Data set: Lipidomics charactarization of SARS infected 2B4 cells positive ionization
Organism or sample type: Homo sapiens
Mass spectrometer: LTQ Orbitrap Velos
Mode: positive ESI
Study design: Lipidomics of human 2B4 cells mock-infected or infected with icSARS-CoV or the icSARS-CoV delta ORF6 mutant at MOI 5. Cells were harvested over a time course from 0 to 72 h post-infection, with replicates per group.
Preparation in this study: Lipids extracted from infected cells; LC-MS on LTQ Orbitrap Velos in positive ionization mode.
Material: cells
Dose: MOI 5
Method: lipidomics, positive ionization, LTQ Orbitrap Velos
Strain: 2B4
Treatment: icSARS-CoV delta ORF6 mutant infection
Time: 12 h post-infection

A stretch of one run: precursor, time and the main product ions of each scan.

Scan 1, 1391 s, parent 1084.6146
{"peak_list": [[251.2062,3],[289.2236,15],[493.3218,5],[533.3077,2],[535.3902,35],[573.3216,9],[609.3729,4],[741.4594,6],[759.6691,2],[777.4359,8],[779.3532,11],[819.5791,100],[856.9109,3],[857.6362,48],[899.4747,2],[909.4698,12],[969.6383,11],[1010.5111,2],[1011.7251,2],[1025.6577,3],[1028.5667,3],[1048.7767,2],[1065.8451,3],[1067.0164,9],[1067.7131,14],[1070.7931,2]]}

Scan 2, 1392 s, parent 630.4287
{"peak_list": [[155.0530,6],[172.0948,31],[341.3102,3],[342.3026,2],[347.1743,11],[403.2395,51],[459.3143,100],[557.3774,5],[574.4084,8],[612.6375,4],[613.4655,36]]}

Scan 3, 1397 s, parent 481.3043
{"peak_list": [[369.2131,3],[381.1995,100],[407.2751,2],[425.2616,26],[435.3603,4],[445.3367,19],[451.3049,12],[462.4257,4],[463.3199,25],[464.2900,2]]}

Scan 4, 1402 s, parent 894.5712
{"peak_list": [[487.2437,2],[527.3262,3],[543.3275,6],[597.2672,10],[599.3671,2],[635.3578,3],[653.2797,47],[691.3978,13],[709.3179,100],[709.9541,4],[747.4564,25],[765.3900,78],[766.0272,3],[803.5084,8],[821.4166,8],[859.6216,7],[876.6031,3]]}

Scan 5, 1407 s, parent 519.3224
{"peak_list": [[291.1142,7],[329.1662,3],[333.1244,2],[347.1768,21],[351.1350,12],[385.2289,4],[389.1876,4],[403.2390,3],[407.1976,100],[441.2909,4],[463.2600,38],[519.3194,4]]}

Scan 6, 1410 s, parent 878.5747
{"peak_list": [[471.3174,2],[527.3417,13],[583.4250,4],[619.3791,4],[637.2769,13],[675.4295,9],[693.3472,48],[731.4810,37],[749.3789,100],[750.0696,4],[787.5231,11],[805.4172,12],[843.5864,11],[860.6108,7],[861.5979,4]]}

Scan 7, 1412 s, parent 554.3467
{"peak_list": [[169.0500,3],[183.0725,3],[270.2495,11],[286.2413,2],[288.3095,2],[295.1592,41],[304.2717,8],[344.1857,10],[372.2245,4],[413.2773,2],[439.2418,2],[498.3284,4],[510.4242,3],[536.3693,13],[537.3367,100],[537.9626,3]]}

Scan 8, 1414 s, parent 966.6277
{"peak_list": [[599.3848,3],[671.4800,3],[819.5251,37],[837.4899,100],[838.1104,4],[875.5833,45],[893.5591,81],[931.6240,27],[948.6945,5],[949.6420,11]]}

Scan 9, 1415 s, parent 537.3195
{"peak_list": [[104.1068,20],[135.0799,8],[149.0447,3],[173.0959,6],[184.0733,6],[209.1167,4],[226.2510,3],[227.0524,7],[239.0509,3],[241.0686,3],[252.2681,7],[253.2732,2],[264.2682,22],[265.2716,6],[267.0832,6],[268.0912,38],[269.0990,100],[270.2779,3],[277.1790,4],[282.2792,4],[299.0621,3],[300.0622,4],[355.2013,3],[437.2778,3],[455.2853,2],[520.9168,11],[521.9137,5]]}

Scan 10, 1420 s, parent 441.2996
{"peak_list": [[244.2247,3],[270.2316,3],[271.1199,4],[288.2694,3],[315.1816,8],[327.1799,4],[329.1642,3],[339.2042,19],[341.2062,6],[357.2341,11],[367.2635,4],[371.2171,3],[385.2130,100],[385.8686,5],[395.2877,10],[405.3326,2],[413.2931,78],[423.2983,16],[441.2944,2]]}

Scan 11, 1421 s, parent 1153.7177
{"peak_list": [[314.2325,16],[577.3406,22],[682.7617,18],[683.6272,18],[707.6232,15],[844.6953,41],[845.8001,30],[846.7066,37],[888.5659,39],[894.1740,20],[951.6387,18],[983.5992,15],[998.6129,14],[1020.5631,23],[1024.8052,20],[1035.7040,16],[1037.6768,29],[1038.6221,73],[1077.9700,21],[1083.8794,18],[1097.8085,21],[1101.0322,20],[1117.9489,23],[1118.7142,71],[1127.2797,35],[1134.8507,18],[1135.7767,100],[1136.6804,45]]}

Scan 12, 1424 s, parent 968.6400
{"peak_list": [[661.4882,2],[709.4647,4],[727.4917,2],[765.4301,5],[783.4196,17],[820.4965,7],[821.5250,37],[837.7208,4],[838.5337,26],[839.6155,100],[840.5298,3],[876.6617,7],[877.6313,49],[893.9050,2],[894.5928,13],[895.5922,76],[933.7509,36],[950.6177,8],[951.6481,11]]}

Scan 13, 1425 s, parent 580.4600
{"peak_list": [[221.0630,5],[237.0802,8],[265.0719,100],[265.7406,6],[270.2393,8],[286.2274,3],[304.3239,6],[321.1518,34],[342.1542,3],[392.2886,2],[398.2302,6],[439.3216,2],[506.3687,12],[524.3999,19],[525.2129,3],[562.4384,12],[563.3768,3]]}

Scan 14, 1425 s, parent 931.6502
{"peak_list": [[129.9491,5],[184.0726,10],[219.1739,100],[221.1180,18],[233.1530,16],[262.1640,6],[275.1656,6],[283.0175,16],[286.9901,31],[400.1850,6],[425.2744,5],[441.2494,6],[495.9820,5],[535.2847,5],[589.4311,6],[897.3273,6]]}

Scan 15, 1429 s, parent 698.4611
{"peak_list": [[264.2883,2],[284.2955,3],[518.5168,31],[520.5000,3],[536.5294,14],[564.4082,3],[569.2841,11],[600.5422,6],[607.3932,14],[625.3405,100],[625.9834,4],[638.5739,4],[642.4466,2],[663.4604,11],[668.5023,4],[680.6895,21],[681.4898,57]]}

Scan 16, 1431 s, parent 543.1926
{"peak_list": [[169.0865,11],[221.1281,4],[270.3097,7],[271.3377,3],[283.1785,9],[288.3069,7],[289.2656,3],[339.9526,10],[469.3313,7],[471.7006,4],[480.4821,2],[481.3305,11],[482.3290,15],[483.3448,3],[485.3190,3],[486.3216,23],[487.2921,32],[496.3434,6],[498.5278,3],[499.3615,3],[500.3482,3],[507.3985,9],[508.3610,12],[524.4235,17],[525.5970,67],[526.2305,100],[527.0539,2],[534.3546,3]]}

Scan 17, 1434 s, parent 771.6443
{"peak_list": [[184.0191,41],[194.9465,16],[244.1993,15],[313.3733,10],[364.3016,14],[397.4288,11],[407.2374,12],[408.3322,17],[431.3348,24],[432.2216,33],[433.2215,56],[459.3153,46],[460.3494,33],[461.2786,29],[577.5775,18],[586.5692,11],[599.6450,23],[630.6420,15],[637.4722,14],[647.4077,10],[671.5370,13],[673.6567,37],[729.4841,10],[735.6122,27],[736.5927,17],[741.4667,10],[753.4982,100],[754.6116,68]]}

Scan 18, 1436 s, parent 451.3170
{"peak_list": [[219.1613,3],[233.1672,8],[288.3043,4],[338.2058,4],[339.2680,7],[351.2444,59],[352.2293,5],[353.2206,3],[367.2439,3],[368.2528,5],[369.2339,16],[380.2096,3],[381.2433,44],[393.2970,3],[394.3086,17],[395.2773,39],[405.3048,3],[407.4066,2],[413.3196,13],[414.3852,6],[415.3629,100],[416.3583,6],[421.3083,12],[422.3689,3],[423.3341,7],[432.4020,9],[433.3541,40],[434.3193,4]]}

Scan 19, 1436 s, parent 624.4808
{"peak_list": [[140.9881,4],[237.0890,3],[281.1141,27],[293.1602,2],[314.2906,2],[332.2979,4],[337.1955,100],[338.1996,5],[339.2646,3],[340.2654,3],[414.2301,4],[439.3489,3],[606.4422,5]]}

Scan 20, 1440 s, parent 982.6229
{"peak_list": [[671.4796,6],[689.4246,4],[723.3893,4],[779.4586,4],[797.5827,3],[835.5026,39],[853.5212,100],[891.5823,35],[909.5685,42],[947.7095,7],[964.6655,3],[965.6588,4]]}

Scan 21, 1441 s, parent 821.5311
{"peak_list": [[95.0854,4],[97.1012,4],[107.0856,2],[109.1010,6],[120.9659,4],[121.1010,4],[129.0541,3],[135.1168,3],[183.1017,4],[184.0730,100],[185.0768,8],[213.1643,4],[213.9991,2],[219.1742,26],[269.2266,4],[283.2427,4],[293.2256,10],[311.2365,16],[339.2887,88],[367.2635,4],[370.0413,2],[385.2733,24],[460.9579,3],[483.2466,4],[639.4275,5],[728.9365,3],[792.4037,2],[821.5213,11]]}

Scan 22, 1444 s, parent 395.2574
{"peak_list": [[95.0663,8],[97.0787,5],[109.0844,15],[111.1067,7],[123.1137,11],[125.0864,5],[137.0779,9],[151.1050,12],[165.1319,8],[177.1472,13],[179.1267,7],[191.1647,5],[193.1440,8],[219.2520,6],[233.1985,7],[235.1356,6],[255.1678,6],[283.0720,10],[335.2130,6],[339.1875,94],[349.2969,7],[351.2803,7],[353.2141,7],[359.3007,21],[367.2057,11],[376.4619,6],[377.2975,100],[378.3551,7]]}

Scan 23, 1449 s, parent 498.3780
{"peak_list": [[226.2137,3],[227.2314,3],[270.2325,6],[288.1716,10],[298.2987,50],[316.3085,5],[424.3330,2],[425.3652,3],[441.2394,20],[442.2842,25],[452.3864,2],[454.4077,3],[462.3659,3],[479.4456,9],[480.4085,100],[481.3671,12]]}

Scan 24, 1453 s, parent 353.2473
{"peak_list": [[95.0849,3],[121.0287,3],[130.9196,3],[151.9358,3],[203.1067,19],[222.8901,3],[241.1212,5],[259.1687,69],[286.0050,3],[295.1648,4],[297.1473,6],[297.1843,42],[308.2919,4],[315.2266,4],[325.2178,5],[335.2386,4],[338.2176,24],[353.2435,100]]}

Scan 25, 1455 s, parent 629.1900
{"peak_list": [[171.0518,12],[203.1699,4],[222.9773,6],[267.2027,5],[269.2470,6],[270.1807,7],[271.1958,5],[289.1968,5],[339.2629,3],[341.2647,100],[342.2777,98],[343.3523,14],[345.2543,13],[355.1793,4],[356.0823,4],[371.0896,7],[372.0810,14],[377.3470,3],[444.9055,4],[446.1495,4],[555.5491,4],[572.4464,5],[573.3357,8],[593.5436,7],[594.2545,6],[610.5374,16],[611.4709,28],[612.3664,8]]}

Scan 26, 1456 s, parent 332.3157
{"peak_list": [[118.0114,4],[122.0778,100],[177.1262,5],[191.1402,8],[192.2321,3],[196.1818,4],[233.1570,4],[240.2656,6],[247.1299,3],[257.2688,3],[258.1548,3],[261.1741,6],[262.1576,4],[270.2945,4],[273.2649,3],[274.2257,3],[275.1756,10],[276.1272,8],[284.2797,78],[285.3431,3],[288.2191,4],[290.2392,3],[296.2478,5],[297.2432,6],[304.2369,3],[313.2728,23],[314.2801,82],[315.2109,15]]}

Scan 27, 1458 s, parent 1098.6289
{"peak_list": [[265.1603,2],[289.1360,12],[493.2645,3],[549.4397,33],[573.3749,8],[609.4000,5],[741.4113,5],[759.4975,3],[777.4976,4],[793.4485,8],[833.4969,100],[857.4601,39],[909.5597,8],[965.6483,5],[983.5971,8],[1081.6948,7]]}

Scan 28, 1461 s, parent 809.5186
{"peak_list": [[184.0272,31],[340.0944,4],[417.4794,20],[435.4655,41],[475.3865,3],[476.3591,4],[521.4441,4],[522.5059,3],[529.5621,3],[537.5487,7],[538.6033,10],[549.5110,24],[550.5480,4],[623.5522,11],[624.5543,100],[625.5115,3],[668.6686,4],[669.5775,4],[711.6099,4],[749.5498,75],[750.6180,9],[753.5032,3],[765.7045,4],[773.6157,13],[774.6531,10],[790.7142,13],[791.6471,47],[792.5728,54]]}

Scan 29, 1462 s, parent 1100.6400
{"peak_list": [[289.1743,13],[290.1274,8],[549.3152,16],[550.3094,28],[551.3979,13],[573.4274,3],[574.3994,7],[575.3854,4],[742.4507,4],[743.5082,5],[761.4332,4],[778.4745,4],[779.5137,6],[794.6267,8],[795.4661,8],[833.4922,15],[834.5622,65],[835.5102,100],[857.5458,5],[858.5174,21],[859.5057,42],[910.5817,6],[911.5132,12],[967.5356,7],[984.5967,6],[985.6057,14],[1082.6276,6],[1083.6415,9]]}

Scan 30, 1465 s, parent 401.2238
{"peak_list": [[219.0669,2],[270.2467,3],[289.1018,3],[345.1514,100],[382.3265,3],[383.2997,9],[401.2276,10]]}

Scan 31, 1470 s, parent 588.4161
{"peak_list": [[132.0471,100],[270.2542,2],[313.2531,3],[392.3507,5],[425.2816,6],[441.4046,3],[518.3448,2],[532.3455,11],[553.4424,5],[570.4433,19],[571.3529,35]]}

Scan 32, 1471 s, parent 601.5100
{"peak_list": [[203.1238,3],[204.1290,3],[215.0849,3],[269.1889,5],[270.1920,8],[271.1811,3],[311.2747,5],[312.2650,3],[313.2581,68],[314.2437,100],[315.2500,42],[344.2332,3],[368.2758,3],[583.4318,3],[601.5027,3]]}

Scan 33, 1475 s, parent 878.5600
{"peak_list": [[184.0495,17],[341.3055,7],[510.5242,33],[577.6664,8],[578.7031,9],[579.6777,14],[594.3759,21],[599.6506,9],[605.6436,7],[618.5793,7],[621.6385,7],[622.6493,9],[637.5793,8],[640.5576,9],[679.3432,9],[693.4423,25],[712.5576,8],[748.9929,10],[749.6075,12],[805.4659,7],[822.5656,9],[824.6645,8],[834.4949,8],[842.6553,20],[843.4781,17],[844.5381,25],[860.6088,100],[861.5764,35]]}

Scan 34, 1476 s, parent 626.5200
{"peak_list": [[145.0681,2],[157.0766,3],[159.0816,2],[171.0843,3],[173.1004,2],[185.0958,2],[199.1244,3],[201.1256,4],[203.1432,4],[213.1328,3],[239.1956,4],[269.2130,7],[270.2162,3],[287.2149,2],[313.2840,7],[314.2850,2],[337.2346,3],[338.2434,3],[339.3015,100],[340.2766,40],[343.2508,2],[369.2836,5],[393.3103,2]]}

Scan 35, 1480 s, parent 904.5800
{"peak_list": [[286.9724,19],[287.9799,6],[341.3961,3],[385.4002,4],[397.2289,3],[620.6323,3],[635.4938,3],[640.5769,2],[644.7038,2],[646.6585,3],[648.3058,4],[686.5148,2],[705.5667,3],[708.6635,3],[719.5654,3],[755.6490,2],[831.9822,3],[843.8051,5],[844.7968,18],[860.7384,2],[868.6185,3],[869.5980,5],[875.6348,3],[886.6504,25],[887.7210,100]]}

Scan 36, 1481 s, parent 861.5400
{"peak_list": [[269.1975,2],[270.2230,3],[313.2622,3],[314.2780,3],[343.2014,4],[344.2311,3],[345.3502,3],[523.2982,4],[537.3423,5],[599.5544,22],[600.5423,29],[601.5373,100],[609.4296,3],[658.5132,3],[665.7078,2],[676.6866,7],[720.6254,2],[774.6580,3],[789.5405,3],[801.7007,3],[825.6992,6],[832.6824,4],[843.5972,34],[844.6254,6]]}

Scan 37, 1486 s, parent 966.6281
{"peak_list": [[259.1054,28],[489.3266,14],[527.3471,21],[545.3119,23],[583.4451,7],[635.2652,7],[637.4673,12],[639.5139,27],[707.4401,9],[725.3973,16],[747.3752,15],[763.4600,26],[781.4448,32],[785.5239,50],[803.4677,42],[819.5214,53],[837.5120,43],[841.5845,100],[859.5416,40],[875.6508,25],[893.5686,14],[897.6461,94],[903.6985,6],[915.5922,16],[930.6522,6],[931.6675,67],[948.5194,10],[949.7713,9]]}

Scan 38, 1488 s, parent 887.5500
{"peak_list": [[282.9778,2],[339.3779,2],[369.2681,4],[370.2491,5],[371.3185,2],[605.5549,2],[625.5607,17],[626.5953,29],[627.5626,100],[831.5952,2],[851.5837,2],[869.6090,19],[870.7802,2]]}

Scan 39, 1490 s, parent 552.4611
{"peak_list": [[104.1070,17],[115.0753,2],[137.0960,2],[167.1066,3],[177.1272,3],[184.0732,36],[270.2793,3],[298.3103,100],[316.3206,16],[534.4458,3],[552.4655,12]]}

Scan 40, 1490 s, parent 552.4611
{"peak_list": [[184.0295,11],[270.2542,2],[298.3123,100],[316.3046,8],[356.2722,2],[496.4109,3],[534.4371,72],[535.4706,3]]}

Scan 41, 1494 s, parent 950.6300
{"peak_list": [[363.0996,8],[364.2234,5],[385.3199,4],[417.4191,10],[419.2682,7],[420.2430,5],[475.3453,18],[476.2723,9],[611.3707,7],[690.5485,22],[709.4231,5],[764.5511,11],[765.4718,18],[803.5365,12],[820.4935,7],[821.5741,22],[850.7063,5],[859.4886,5],[876.6481,4],[877.5443,5],[890.7689,20],[894.5853,7],[897.6453,6],[906.5828,5],[914.4921,6],[915.7084,22],[932.7446,35],[933.7950,100]]}

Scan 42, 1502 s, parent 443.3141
{"peak_list": [[133.0645,3],[155.1063,4],[171.1015,3],[199.1326,31],[200.1357,3],[233.1530,5],[270.2787,100],[271.2820,17],[288.2895,7],[298.3103,12],[299.3130,3],[343.2253,2],[359.2579,2],[373.1734,4],[386.1982,3],[387.1695,3],[387.2414,11],[413.3021,3],[424.3785,3]]}

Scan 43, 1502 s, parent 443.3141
{"peak_list": [[199.1132,4],[233.1325,3],[270.2725,40],[271.2674,11],[288.2766,5],[298.3216,5],[299.2649,2],[316.2946,2],[317.2005,3],[331.2089,7],[341.2081,2],[359.2369,3],[369.2608,3],[373.2033,5],[386.2616,7],[387.2662,100],[397.2960,4],[401.2973,2],[407.3610,3],[413.4149,2],[415.3251,3],[424.3921,7],[425.3344,29],[426.3313,4]]}

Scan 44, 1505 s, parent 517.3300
{"peak_list": [[291.0784,5],[292.0815,12],[293.0840,8],[347.1405,15],[348.1434,45],[349.1460,44],[403.2025,11],[404.2061,64],[405.2090,100],[460.2691,3],[461.2716,10]]}

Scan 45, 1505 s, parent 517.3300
{"peak_list": [[403.2424,2],[404.2463,7],[405.2578,2],[459.3821,16],[460.3170,100],[461.2495,34]]}

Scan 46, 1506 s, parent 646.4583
{"peak_list": [[132.0769,98],[184.0141,14],[321.1721,7],[341.3379,11],[367.2036,6],[405.3457,7],[419.4261,8],[420.3391,15],[437.5028,15],[476.4822,7],[483.3147,6],[503.3612,33],[505.5844,9],[515.3362,10],[545.4733,8],[548.4273,15],[585.3946,6],[589.5235,8],[590.4737,27],[591.3961,6],[593.5358,6],[602.5814,8],[610.7356,26],[611.5441,28],[627.5700,21],[628.5230,100],[629.4951,68],[637.8136,15]]}

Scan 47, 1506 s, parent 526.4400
{"peak_list": [[195.1380,15],[196.1414,11],[270.2791,30],[271.2825,35],[272.2860,4],[281.1748,4],[282.1782,5],[343.2308,3],[507.4240,64],[508.4267,15],[526.4376,100]]}

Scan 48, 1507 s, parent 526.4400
{"peak_list": [[195.1709,3],[196.1669,2],[271.3385,20],[281.2181,2],[282.2375,3],[507.5534,100],[508.4840,14]]}

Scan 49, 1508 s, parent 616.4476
{"peak_list": [[270.2316,9],[277.2322,7],[298.3517,17],[327.3136,16],[328.2388,35],[329.2223,17],[339.3717,12],[341.3043,23],[343.2873,8],[356.2553,10],[453.4143,15],[469.4065,12],[481.0487,8],[486.3831,7],[515.3201,42],[556.3414,13],[559.4216,11],[560.4358,26],[570.2469,9],[573.4890,11],[579.8384,11],[580.6976,24],[581.4450,37],[597.5797,33],[598.4674,100],[599.4506,58],[607.3714,64],[608.0630,20]]}

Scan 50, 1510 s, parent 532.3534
{"peak_list": [[264.0569,3],[270.1741,2],[271.2108,3],[291.2146,2],[391.3447,4],[417.2162,2],[418.2906,3],[419.3537,5],[420.2698,7],[461.3260,2],[469.4179,3],[473.3889,4],[474.2931,23],[475.2880,35],[476.2853,100],[477.2668,4],[486.3860,4],[496.4120,3],[497.4161,5],[504.1391,2],[513.4449,7],[514.3660,21],[515.4009,13]]}

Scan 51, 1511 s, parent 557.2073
{"peak_list": [[183.1028,14],[270.2184,2],[297.1218,4],[339.9716,11],[501.2959,3],[538.5828,4],[540.1216,100]]}
